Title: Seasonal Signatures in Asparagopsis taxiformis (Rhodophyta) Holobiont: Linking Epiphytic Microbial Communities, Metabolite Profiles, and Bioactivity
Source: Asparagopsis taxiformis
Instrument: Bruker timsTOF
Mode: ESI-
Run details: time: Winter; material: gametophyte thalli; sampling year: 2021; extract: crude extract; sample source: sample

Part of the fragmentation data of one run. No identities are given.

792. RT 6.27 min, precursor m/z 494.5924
over 10%: 126.9046,240.8329,242.8328,250.7573,252.7499

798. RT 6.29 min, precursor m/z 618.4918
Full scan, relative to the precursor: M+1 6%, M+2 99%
over 10%: 126.9051,240.8334,250.7535,252.7512,296.7424,298.7402,300.7399,318.7448,366.7291
up to 10%: 206.1478,242.8326,248.7546,254.7523,286.7411,316.7458,320.7394,520.1386

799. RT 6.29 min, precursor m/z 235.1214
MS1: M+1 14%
over 10%: 177.0923,235.1209

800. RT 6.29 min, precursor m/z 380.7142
over 10%: 126.9052,380.7141
up to 10%: 218.0148

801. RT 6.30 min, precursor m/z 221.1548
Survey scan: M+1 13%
over 10%: 221.1536

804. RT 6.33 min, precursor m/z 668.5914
over 10%: 126.9056,161.8316,288.8989,296.7453,298.7415,300.7372

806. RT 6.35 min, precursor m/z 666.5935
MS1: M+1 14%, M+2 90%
over 10%: 126.9052,158.9417,252.7522,296.7418,298.7392

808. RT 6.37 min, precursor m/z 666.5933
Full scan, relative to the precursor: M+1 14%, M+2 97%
over 10%: 126.9047,159.8322,298.7392

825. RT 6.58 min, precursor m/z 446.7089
over 10%: 126.9047

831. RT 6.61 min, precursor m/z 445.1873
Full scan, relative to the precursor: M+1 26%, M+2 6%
over 10%: 226.0674

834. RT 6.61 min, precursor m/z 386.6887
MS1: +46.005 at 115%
over 10%: 115.0391,119.0487

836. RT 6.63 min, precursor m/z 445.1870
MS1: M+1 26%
over 10%: 126.9048

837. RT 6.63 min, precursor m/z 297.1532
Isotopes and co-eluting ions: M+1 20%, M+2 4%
over 10%: 183.0120,297.1540

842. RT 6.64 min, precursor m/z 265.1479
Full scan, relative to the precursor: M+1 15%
over 10%: 265.1494

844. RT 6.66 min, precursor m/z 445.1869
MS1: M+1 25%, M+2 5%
over 10%: 126.9054,138.9391

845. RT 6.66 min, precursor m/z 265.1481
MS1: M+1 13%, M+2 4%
over 10%: 265.1486

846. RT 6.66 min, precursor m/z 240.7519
over 10%: 240.7513

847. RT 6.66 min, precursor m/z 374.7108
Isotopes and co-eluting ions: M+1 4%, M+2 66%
over 10%: 126.9044,160.8429,187.0750,286.7426

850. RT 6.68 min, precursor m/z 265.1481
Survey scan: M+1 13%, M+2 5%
over 10%: 265.1488

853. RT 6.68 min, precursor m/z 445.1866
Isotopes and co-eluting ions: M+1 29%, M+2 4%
over 10%: 126.9055

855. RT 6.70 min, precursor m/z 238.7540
over 10%: 238.7524

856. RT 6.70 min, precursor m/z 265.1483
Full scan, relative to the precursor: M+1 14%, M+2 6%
over 10%: 265.1484

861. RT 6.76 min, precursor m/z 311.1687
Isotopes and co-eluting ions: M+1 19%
over 10%: 126.9048,311.1687

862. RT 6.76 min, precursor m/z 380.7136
over 10%: 126.9051,380.7166

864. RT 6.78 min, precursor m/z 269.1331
over 10%: 269.1320
up to 10%: 223.2076,267.1968

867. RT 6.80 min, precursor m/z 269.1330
over 10%: 269.1339
up to 10%: 223.2079,225.2236

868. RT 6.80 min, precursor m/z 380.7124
over 10%: 126.9051,380.7125

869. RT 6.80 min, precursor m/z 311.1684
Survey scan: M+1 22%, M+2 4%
over 10%: 183.0104,311.1690

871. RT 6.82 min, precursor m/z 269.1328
over 10%: 223.1992,223.2096,269.1332

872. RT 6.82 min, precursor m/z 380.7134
over 10%: 126.9051,380.7119

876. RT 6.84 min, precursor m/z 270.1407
over 10%: 225.2228,270.1387

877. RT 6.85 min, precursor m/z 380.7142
over 10%: 126.9046,380.7141
up to 10%: 363.1838

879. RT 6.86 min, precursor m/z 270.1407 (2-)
over 10%: 270.1401,443.3219
up to 10%: 272.1422,442.3057,444.3235

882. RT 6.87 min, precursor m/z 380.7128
over 10%: 126.9048
up to 10%: 380.7130

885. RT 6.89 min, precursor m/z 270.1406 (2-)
over 10%: 270.1397,443.3171
up to 10%: 271.6429,444.3176,444.3302

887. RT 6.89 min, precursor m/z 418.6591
over 10%: 126.9050

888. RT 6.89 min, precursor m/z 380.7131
over 10%: 126.9047
up to 10%: 380.7148

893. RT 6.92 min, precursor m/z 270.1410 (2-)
over 10%: 270.1406,443.3214
up to 10%: 227.7832,271.6415,444.3253

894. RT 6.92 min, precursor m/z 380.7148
over 10%: 126.9051,380.7116
up to 10%: 124.8207,311.1659

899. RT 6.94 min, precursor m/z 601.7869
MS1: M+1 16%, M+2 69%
over 10%: 126.9048

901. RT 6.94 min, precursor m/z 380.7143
over 10%: 126.9050,380.7125
up to 10%: 199.1349,277.1794,295.1887

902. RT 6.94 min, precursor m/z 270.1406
over 10%: 270.1371

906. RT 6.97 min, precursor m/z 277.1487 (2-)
over 10%: 277.1491,278.6497,457.3372,473.2629

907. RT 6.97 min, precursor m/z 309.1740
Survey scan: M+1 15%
over 10%: 309.1741
up to 10%: 126.9062,183.0124,222.0643,245.8402

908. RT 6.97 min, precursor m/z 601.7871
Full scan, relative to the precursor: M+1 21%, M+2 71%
over 10%: 126.9056

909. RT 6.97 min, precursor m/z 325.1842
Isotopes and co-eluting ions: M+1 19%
over 10%: 197.0319,325.1847

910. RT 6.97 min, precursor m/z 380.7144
over 10%: 126.9051,380.7130
up to 10%: 295.1942

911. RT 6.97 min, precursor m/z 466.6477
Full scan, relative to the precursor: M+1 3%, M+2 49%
over 10%: 126.9050

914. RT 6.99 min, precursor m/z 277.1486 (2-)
over 10%: 277.1479,457.3359,458.3404
up to 10%: 126.9044

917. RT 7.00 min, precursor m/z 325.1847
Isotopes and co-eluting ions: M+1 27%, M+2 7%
over 10%: 325.1878

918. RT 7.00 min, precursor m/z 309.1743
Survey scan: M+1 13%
over 10%: 126.9050,180.0809,277.1452,309.1746

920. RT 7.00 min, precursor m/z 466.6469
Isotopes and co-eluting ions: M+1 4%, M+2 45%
over 10%: 126.9051

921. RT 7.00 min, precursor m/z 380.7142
over 10%: 126.9050,380.7135

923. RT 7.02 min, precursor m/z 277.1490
over 10%: 277.1504

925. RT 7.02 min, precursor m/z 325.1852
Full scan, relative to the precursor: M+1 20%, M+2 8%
over 10%: 126.9040,325.1846

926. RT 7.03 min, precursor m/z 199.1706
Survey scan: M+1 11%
over 10%: 199.1701

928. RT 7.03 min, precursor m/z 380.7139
over 10%: 126.9051
up to 10%: 181.1215,253.8111,380.7154

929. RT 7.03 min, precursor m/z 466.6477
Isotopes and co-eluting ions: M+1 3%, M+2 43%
over 10%: 126.9047

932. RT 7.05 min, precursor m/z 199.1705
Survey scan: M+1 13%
over 10%: 199.1693

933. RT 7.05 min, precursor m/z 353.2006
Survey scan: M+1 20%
over 10%: 126.9050,353.1998

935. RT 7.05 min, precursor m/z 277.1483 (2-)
over 10%: 277.1489,457.3369
up to 10%: 458.3415,459.3320

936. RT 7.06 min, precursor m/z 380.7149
over 10%: 126.9052,380.7139
up to 10%: 181.1224,199.1337

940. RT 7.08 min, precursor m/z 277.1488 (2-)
over 10%: 277.1485
up to 10%: 126.9034,274.1801,278.6492,297.6379,457.3332,458.3358,478.0693

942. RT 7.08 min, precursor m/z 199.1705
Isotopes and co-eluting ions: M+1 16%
over 10%: 199.1700

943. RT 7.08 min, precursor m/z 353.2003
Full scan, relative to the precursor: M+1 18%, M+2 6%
over 10%: 126.9037,353.1999

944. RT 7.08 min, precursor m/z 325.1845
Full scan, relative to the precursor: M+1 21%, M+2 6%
over 10%: 325.1834
up to 10%: 183.0116

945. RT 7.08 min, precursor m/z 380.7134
over 10%: 126.9052,380.7125
up to 10%: 199.1338

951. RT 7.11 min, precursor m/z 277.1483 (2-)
over 10%: 277.1490,457.3340
up to 10%: 275.5128,458.3365,459.3437,520.3978

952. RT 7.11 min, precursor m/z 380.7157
over 10%: 126.9051
up to 10%: 199.1314,347.1749,380.7145

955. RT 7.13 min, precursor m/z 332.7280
over 10%: 126.9060,332.7319

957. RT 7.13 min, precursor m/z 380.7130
over 10%: 126.9049,380.7146

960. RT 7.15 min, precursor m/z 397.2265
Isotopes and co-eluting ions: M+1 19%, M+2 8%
over 10%: 397.2271

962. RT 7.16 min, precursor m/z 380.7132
over 10%: 126.9049
up to 10%: 126.6239,380.7154

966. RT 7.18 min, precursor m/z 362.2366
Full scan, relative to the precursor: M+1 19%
over 10%: 362.2380
